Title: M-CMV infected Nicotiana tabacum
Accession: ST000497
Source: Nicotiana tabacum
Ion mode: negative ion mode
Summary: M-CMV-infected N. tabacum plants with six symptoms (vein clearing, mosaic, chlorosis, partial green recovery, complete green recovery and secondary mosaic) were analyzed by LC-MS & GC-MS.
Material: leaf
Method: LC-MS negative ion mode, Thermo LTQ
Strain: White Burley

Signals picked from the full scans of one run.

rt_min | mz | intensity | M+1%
4.52 | 142.2 | 8.0e2 | -
4.52 | 320.5 | 7.9e2 | -
4.52 | 458.4 | 6.1e2 | -
4.52 | 498.7 | 5.9e2 | -
4.52 | 608.7 | 5.6e2 | -
4.52 | 376.3 | 5.5e2 | -
4.53 | 319.4 | 1.9e3 | -
4.53 | 621.3 | 1.6e3 | 45
4.53 | 321.3 | 1.5e3 | 32
4.53 | 643.3 | 1.1e3 | 54
4.53 | 400.3 | 6.6e2 | -
4.53 | 472.9 | 6.4e2 | -
4.53 | 387.1 | 5.7e2 | -
4.53 | 344.3 | 5.4e2 | -
4.54 | 307.2 | 2.1e3 | -
4.54 | 263.2 | 1.8e3 | -
4.54 | 448.7 | 6.5e2 | -
4.54 | 491.3 | 5.4e2 | -
4.54 | 246.2 | 5.3e2 | -
4.55 | 771.5 | 2.4e3 | 49
4.55 | 589.2 | 7.2e2 | -
4.55 | 904.5 | 5.7e2 | -
4.55 | 413.1 | 5.2e2 | -
4.56 | 325.3 | 4.8e3 | 33
4.56 | 523.0 | 4.7e3 | 25
4.56 | 323.3 | 2.2e3 | -
4.56 | 433.0 | 1.2e3 | -
4.56 | 519.4 | 1.0e3 | -
4.56 | 324.6 | 9.8e2 | -
4.56 | 659.3 | 9.3e2 | -
4.56 | 429.2 | 6.6e2 | -
4.56 | 479.2 | 6.4e2 | -
4.56 | 545.2 | 6.4e2 | -
4.56 | 532.4 | 5.9e2 | -
4.56 | 554.9 | 5.3e2 | -
4.57 | 250.9 | 2.1e3 | -
4.57 | 569.0 | 1.6e3 | -
4.57 | 715.1 | 1.5e3 | -
4.57 | 522.4 | 7.3e2 | -
4.57 | 723.5 | 6.8e2 | -
